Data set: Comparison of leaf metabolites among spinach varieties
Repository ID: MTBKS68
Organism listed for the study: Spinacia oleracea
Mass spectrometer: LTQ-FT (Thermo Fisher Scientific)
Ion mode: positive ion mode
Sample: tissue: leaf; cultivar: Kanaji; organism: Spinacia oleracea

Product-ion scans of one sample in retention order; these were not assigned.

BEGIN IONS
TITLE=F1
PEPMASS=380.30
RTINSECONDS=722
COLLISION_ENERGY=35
249.07 129
311.94 999
END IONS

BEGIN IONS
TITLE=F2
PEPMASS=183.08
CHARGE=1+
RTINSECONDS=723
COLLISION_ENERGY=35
136.31 103
137.25 235
165.22 293
166.12 999
END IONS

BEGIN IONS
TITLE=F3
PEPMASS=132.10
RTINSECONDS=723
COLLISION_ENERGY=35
86.27 999
END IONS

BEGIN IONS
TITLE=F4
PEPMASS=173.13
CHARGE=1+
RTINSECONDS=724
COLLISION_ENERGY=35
57.45 36
59.34 999
101.17 89
114.36 286
115.27 537
117.23 791
127.11 134
129.01 154
130.21 29
131.33 289
132.25 68
144.20 64
145.05 649
155.13 767
158.32 58
161.53 52
163.49 36
END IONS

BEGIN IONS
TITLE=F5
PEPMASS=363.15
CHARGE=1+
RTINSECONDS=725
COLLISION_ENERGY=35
136.24 43
147.20 22
165.11 106
182.20 999
317.16 31
319.03 67
345.19 123
348.16 25
END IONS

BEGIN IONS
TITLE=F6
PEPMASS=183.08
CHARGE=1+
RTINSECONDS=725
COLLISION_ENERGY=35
136.18 68
137.20 268
165.27 222
166.11 999
END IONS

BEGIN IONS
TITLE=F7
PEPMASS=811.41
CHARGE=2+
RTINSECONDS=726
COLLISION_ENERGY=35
308.21 43
666.42 191
680.19 653
680.93 248
722.99 239
727.69 56
728.39 30
736.72 999
737.40 463
788.45 315
793.09 77
794.02 136
995.31 33
996.52 34
1065.34 34
1066.35 102
1067.49 28
1164.55 100
1165.50 266
1166.56 41
1222.61 84
1223.57 32
END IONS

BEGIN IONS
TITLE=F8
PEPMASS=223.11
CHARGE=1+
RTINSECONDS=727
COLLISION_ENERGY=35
135.55 50
137.25 100
138.28 48
152.25 689
153.25 312
159.10 77
163.36 70
165.18 62
176.17 47
177.27 218
179.25 90
181.35 55
184.84 73
186.31 89
187.36 43
195.11 999
199.69 78
205.35 307
206.35 42
207.24 289
208.22 48
212.92 67
END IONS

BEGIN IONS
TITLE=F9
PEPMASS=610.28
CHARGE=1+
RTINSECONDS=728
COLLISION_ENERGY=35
174.19 29
195.18 125
196.15 84
236.20 74
237.12 36
337.27 30
365.28 62
366.19 133
367.49 32
368.22 56
369.17 79
381.27 28
397.26 509
398.23 884
435.23 44
436.26 85
437.14 113
448.22 537
449.16 999
577.68 79
578.36 309
593.23 53
END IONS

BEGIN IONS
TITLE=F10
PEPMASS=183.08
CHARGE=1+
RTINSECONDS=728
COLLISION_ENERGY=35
136.25 76
137.21 221
165.18 186
166.14 999
END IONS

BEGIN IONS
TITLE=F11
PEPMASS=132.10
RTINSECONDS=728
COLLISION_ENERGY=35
86.26 999
END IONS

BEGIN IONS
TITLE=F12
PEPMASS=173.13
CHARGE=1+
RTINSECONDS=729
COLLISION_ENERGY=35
59.18 342
81.50 81
91.19 77
95.53 144
104.34 107
113.03 116
114.96 124
116.60 87
117.29 120
127.27 378
127.98 90
129.12 145
130.10 171
131.23 363
132.28 253
145.24 289
150.56 127
152.25 93
155.21 999
156.25 500
163.73 683
164.97 76
END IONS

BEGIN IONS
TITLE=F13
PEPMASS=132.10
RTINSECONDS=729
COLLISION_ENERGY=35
86.25 999
END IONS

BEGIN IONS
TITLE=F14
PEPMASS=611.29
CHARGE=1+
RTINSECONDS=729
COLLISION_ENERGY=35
174.17 50
195.09 110
196.26 78
236.10 60
365.16 53
366.28 75
367.21 101
368.15 77
369.25 51
370.29 80
397.28 394
398.21 585
399.31 800
436.34 60
437.17 67
438.21 99
448.32 247
449.18 519
450.25 999
579.29 389
593.43 48
594.20 54
END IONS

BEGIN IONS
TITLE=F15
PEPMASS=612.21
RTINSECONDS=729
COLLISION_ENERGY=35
175.07 68
195.27 76
196.33 93
197.29 65
337.24 102
366.25 82
367.23 109
368.25 82
369.23 165
370.09 90
397.34 133
398.26 512
399.21 747
400.33 381
437.11 163
438.21 76
448.35 131
449.21 535
450.16 999
451.25 538
579.25 317
580.31 250
END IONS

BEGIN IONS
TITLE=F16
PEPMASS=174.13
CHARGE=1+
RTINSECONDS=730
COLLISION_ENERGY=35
100.25 43
112.13 34
114.23 603
115.21 87
118.18 148
128.28 307
131.74 126
132.36 272
133.28 71
143.79 202
145.43 104
146.29 136
147.31 45
151.44 185
152.36 136
153.35 359
156.05 999
157.16 260
159.17 81
159.84 20
161.78 66
164.98 283
END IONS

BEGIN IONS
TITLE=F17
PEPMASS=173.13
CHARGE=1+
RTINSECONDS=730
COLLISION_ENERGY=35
59.35 502
73.08 26
87.21 188
111.04 125
113.37 195
114.40 191
115.11 166
116.81 352
117.41 342
127.25 479
129.84 315
130.55 320
131.21 619
132.22 522
141.51 163
143.50 720
145.19 590
152.43 446
155.07 999
156.21 586
163.61 389
164.36 459
END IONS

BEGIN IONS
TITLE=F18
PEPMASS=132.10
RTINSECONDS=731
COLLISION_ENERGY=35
86.27 999
END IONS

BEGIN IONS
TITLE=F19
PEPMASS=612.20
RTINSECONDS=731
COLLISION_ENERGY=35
195.05 77
196.27 52
197.23 51
224.12 52
237.28 122
339.27 49
366.39 92
367.35 128
368.33 81
369.15 66
397.21 266
398.22 458
399.22 745
400.19 218
437.67 212
438.36 115
448.17 70
449.26 415
450.19 999
451.30 300
579.36 198
580.40 228
END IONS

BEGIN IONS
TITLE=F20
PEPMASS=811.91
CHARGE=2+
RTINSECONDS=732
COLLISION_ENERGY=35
666.13 75
666.94 121
680.07 92
680.70 437
681.40 138
722.67 68
723.34 139
723.97 46
728.44 59
736.75 485
737.47 999
788.96 326
793.72 47
794.39 50
1066.51 61
1067.59 62
1164.57 59
1165.64 141
1166.52 160
1167.58 43
1222.54 58
1223.53 105
END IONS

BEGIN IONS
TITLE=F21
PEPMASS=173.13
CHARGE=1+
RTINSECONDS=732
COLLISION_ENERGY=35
59.41 469
89.37 88
100.25 113
101.31 74
103.26 157
104.29 158
113.31 211
114.87 266
117.22 367
127.15 606
130.24 154
131.43 759
132.21 812
137.38 194
143.67 55
145.27 554
150.13 162
151.91 138
152.79 182
155.07 999
156.17 739
164.01 412
END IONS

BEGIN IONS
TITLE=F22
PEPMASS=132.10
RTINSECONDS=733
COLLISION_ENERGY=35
86.27 999
END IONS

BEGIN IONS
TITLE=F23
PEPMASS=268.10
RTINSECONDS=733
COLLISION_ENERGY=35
136.17 999
END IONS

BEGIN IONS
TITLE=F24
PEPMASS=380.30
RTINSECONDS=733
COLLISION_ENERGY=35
173.09 20
248.58 31
249.18 226
311.93 999
END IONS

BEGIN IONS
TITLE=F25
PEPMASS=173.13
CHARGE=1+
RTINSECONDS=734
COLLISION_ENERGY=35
59.42 216
86.07 93
95.25 70
99.25 147
101.11 75
104.28 220
113.31 330
114.29 221
117.17 442
127.08 265
130.54 485
131.56 316
132.28 539
143.42 91
145.08 119
151.24 224
152.42 246
155.13 999
156.20 567
160.91 366
164.08 163
172.87 123
END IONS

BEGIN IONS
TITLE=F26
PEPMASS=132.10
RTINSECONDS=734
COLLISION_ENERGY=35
86.26 999
END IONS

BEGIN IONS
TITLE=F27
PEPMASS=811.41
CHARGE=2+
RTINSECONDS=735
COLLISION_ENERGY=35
308.13 34
665.98 77
666.62 124
680.20 432
680.92 185
722.93 184
727.70 30
728.39 27
736.50 234
737.13 999
779.64 23
788.48 242
793.63 64
802.09 43
995.54 32
1065.45 46
1066.51 56
1164.48 72
1165.50 191
1166.62 56
1222.59 79
1223.68 27
END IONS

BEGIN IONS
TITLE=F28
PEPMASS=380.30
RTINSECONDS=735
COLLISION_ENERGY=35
173.09 25
249.06 277
311.95 999
END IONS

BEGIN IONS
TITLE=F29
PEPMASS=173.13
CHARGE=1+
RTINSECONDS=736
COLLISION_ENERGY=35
59.32 491
77.38 197
95.31 159
100.51 126
104.27 714
113.28 608
114.32 283
115.24 165
117.19 642
127.19 468
129.17 49
130.43 268
131.18 545
132.12 909
143.36 250
145.27 683
151.24 223
155.19 999
156.29 994
161.90 44
173.04 134
END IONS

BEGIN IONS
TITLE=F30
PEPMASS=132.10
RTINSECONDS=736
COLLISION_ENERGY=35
86.29 999
END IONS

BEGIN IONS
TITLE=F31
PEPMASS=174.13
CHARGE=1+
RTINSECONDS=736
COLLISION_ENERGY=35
58.90 46
86.35 77
101.97 25
114.15 363
115.25 58
118.28 194
128.28 999
131.37 145
132.25 333
133.14 126
139.45 65
140.95 88
143.80 64
146.19 270
152.44 96
155.61 294
156.28 889
157.25 157
159.24 286
160.74 73
164.70 206
170.78 72
END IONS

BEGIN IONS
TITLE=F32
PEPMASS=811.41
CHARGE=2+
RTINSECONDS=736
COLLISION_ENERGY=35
666.20 170
666.88 66
671.71 39
680.23 686
680.90 153
722.79 180
723.52 33
728.05 107
736.75 999
737.49 505
788.48 298
793.28 77
793.94 97
995.50 52
1065.52 55
1066.44 89
1164.57 90
1165.52 195
1166.42 95
1221.57 45
1222.54 104
1223.59 44
END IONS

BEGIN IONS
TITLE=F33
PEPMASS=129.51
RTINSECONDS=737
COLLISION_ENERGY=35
57.38 999
58.47 669
84.36 653
101.52 775
END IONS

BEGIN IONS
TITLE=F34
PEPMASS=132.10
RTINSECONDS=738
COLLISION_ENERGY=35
86.24 999
END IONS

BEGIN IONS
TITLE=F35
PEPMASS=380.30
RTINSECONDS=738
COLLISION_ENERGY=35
173.08 25
249.06 312
311.93 999
END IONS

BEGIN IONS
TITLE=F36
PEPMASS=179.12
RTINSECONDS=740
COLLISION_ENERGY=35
69.32 70
83.46 79
86.22 335
95.40 410
116.36 199
119.15 136
121.21 148
123.33 190
129.27 73
133.16 302
135.23 109
137.20 193
138.09 257
147.23 968
149.09 72
151.21 918
156.29 259
158.24 543
161.27 999
162.06 245
167.06 94
170.72 152
END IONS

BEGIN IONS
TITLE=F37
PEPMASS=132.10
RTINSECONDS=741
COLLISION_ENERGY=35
86.27 999
END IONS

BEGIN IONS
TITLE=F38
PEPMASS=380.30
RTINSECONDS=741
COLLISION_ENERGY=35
248.54 30
249.17 224
311.90 999
END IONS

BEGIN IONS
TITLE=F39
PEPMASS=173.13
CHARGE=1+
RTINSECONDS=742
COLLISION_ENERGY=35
59.31 347
87.39 199
95.31 92
99.26 206
104.36 736
113.33 330
115.31 139
117.10 578
127.23 483
128.31 101
130.30 203
131.24 569
132.15 847
141.11 95
143.16 219
145.27 344
150.19 233
151.92 627
152.71 465
155.19 999
156.23 788
164.24 572
END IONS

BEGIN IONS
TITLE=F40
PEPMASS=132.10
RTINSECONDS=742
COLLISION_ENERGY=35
86.26 999
END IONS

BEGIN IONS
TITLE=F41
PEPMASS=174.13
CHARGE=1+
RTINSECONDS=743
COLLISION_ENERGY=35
57.26 68
59.33 59
88.30 63
104.34 92
110.36 71
114.15 470
118.27 76
128.19 999
132.18 318
133.14 98
138.17 219
144.01 251
146.11 316
150.62 124
152.42 59
153.28 789
155.51 182
156.19 886
157.30 77
159.44 176
163.76 123
165.21 483
END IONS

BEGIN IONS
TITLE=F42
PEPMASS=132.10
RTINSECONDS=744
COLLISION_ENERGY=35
86.29 999
END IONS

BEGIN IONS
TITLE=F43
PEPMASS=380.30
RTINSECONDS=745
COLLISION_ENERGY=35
249.10 115
311.91 999
END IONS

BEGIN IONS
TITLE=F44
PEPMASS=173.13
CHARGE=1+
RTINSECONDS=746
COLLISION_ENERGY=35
59.39 257
69.40 136
89.35 101
104.35 314
113.20 98
115.03 58
117.15 387
119.15 42
124.99 43
127.22 725
129.39 101
130.32 263
131.30 344
132.21 665
143.46 153
145.33 302
152.49 321
155.11 999
156.24 771
161.23 106
164.27 247
165.15 31
END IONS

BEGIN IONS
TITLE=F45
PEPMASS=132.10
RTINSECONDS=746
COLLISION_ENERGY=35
86.27 999
END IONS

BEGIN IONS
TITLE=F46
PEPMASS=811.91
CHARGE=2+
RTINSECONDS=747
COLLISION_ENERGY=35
666.03 71
666.90 234
680.08 344
680.94 598
681.95 64
722.54 58
723.49 187
736.87 805
737.58 999
788.88 322
794.15 177
802.55 51
995.40 49
1065.45 60
1066.45 60
1067.44 80
1164.63 78
1165.51 165
1166.61 234
1222.69 77
1223.58 77
1224.61 45
END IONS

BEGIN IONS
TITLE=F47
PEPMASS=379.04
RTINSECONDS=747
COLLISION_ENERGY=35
310.01 279
310.99 999
END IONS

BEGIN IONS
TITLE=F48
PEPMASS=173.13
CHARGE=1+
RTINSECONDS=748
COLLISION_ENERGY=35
59.37 174
69.24 119
99.23 113
104.19 137
113.44 155
115.33 176
117.12 416
127.19 294
129.07 99
130.28 280
131.38 272
132.20 997
141.20 134
143.53 122
145.15 574
150.46 118
152.52 307
155.12 999
156.22 381
160.95 35
164.16 370
164.79 166
END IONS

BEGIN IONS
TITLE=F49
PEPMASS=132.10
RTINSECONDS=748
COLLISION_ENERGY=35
86.29 999
END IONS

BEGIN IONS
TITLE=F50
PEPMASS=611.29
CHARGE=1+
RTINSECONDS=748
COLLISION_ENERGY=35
195.13 160
196.23 112
197.18 44
236.09 40
365.16 76
366.19 87
367.23 96
368.45 47
369.45 58
370.30 71
397.29 359
398.23 557
399.16 923
436.21 39
437.33 101
438.22 121
448.30 186
449.22 590
450.15 999
579.31 467
593.26 62
594.34 48
END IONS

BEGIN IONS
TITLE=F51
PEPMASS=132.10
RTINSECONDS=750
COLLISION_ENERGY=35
86.26 999
END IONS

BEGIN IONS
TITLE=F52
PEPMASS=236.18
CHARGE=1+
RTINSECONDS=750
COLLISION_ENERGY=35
86.28 999
87.29 85
END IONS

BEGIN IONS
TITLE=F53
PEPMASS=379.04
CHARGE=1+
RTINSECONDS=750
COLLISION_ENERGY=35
309.98 298
310.98 999
END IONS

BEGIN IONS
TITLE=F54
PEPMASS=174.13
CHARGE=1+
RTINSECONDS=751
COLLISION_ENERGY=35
100.30 82
102.25 66
104.34 62
114.25 569
118.27 128
128.14 581
130.31 85
131.60 84
132.27 303
133.19 70
143.91 153
146.26 392
151.48 129
153.07 293
153.97 157
156.10 999
157.35 214
159.07 61
160.68 72
162.05 136
163.97 96
164.93 558
END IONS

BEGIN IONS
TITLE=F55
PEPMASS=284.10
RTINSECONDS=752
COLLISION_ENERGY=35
152.16 999
END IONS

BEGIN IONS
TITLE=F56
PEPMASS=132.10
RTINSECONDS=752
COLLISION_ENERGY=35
86.29 999
END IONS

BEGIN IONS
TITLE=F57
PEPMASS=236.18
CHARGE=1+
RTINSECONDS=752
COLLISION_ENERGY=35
86.30 999
87.31 128
166.22 28
END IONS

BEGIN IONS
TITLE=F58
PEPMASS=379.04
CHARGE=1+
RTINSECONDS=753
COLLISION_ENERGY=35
310.00 310
310.96 999
END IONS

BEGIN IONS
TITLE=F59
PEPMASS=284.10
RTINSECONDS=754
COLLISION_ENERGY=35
152.17 999
END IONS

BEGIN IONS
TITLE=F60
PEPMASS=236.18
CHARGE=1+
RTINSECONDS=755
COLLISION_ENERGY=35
86.29 999
87.30 127
166.19 26
END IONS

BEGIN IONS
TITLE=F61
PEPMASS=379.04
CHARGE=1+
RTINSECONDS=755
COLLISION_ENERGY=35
309.99 329
310.94 999
END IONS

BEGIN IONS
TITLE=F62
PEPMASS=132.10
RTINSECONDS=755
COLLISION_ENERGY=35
86.28 999
END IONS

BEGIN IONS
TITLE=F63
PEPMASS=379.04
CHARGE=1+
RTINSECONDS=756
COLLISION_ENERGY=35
310.09 449
310.95 999
END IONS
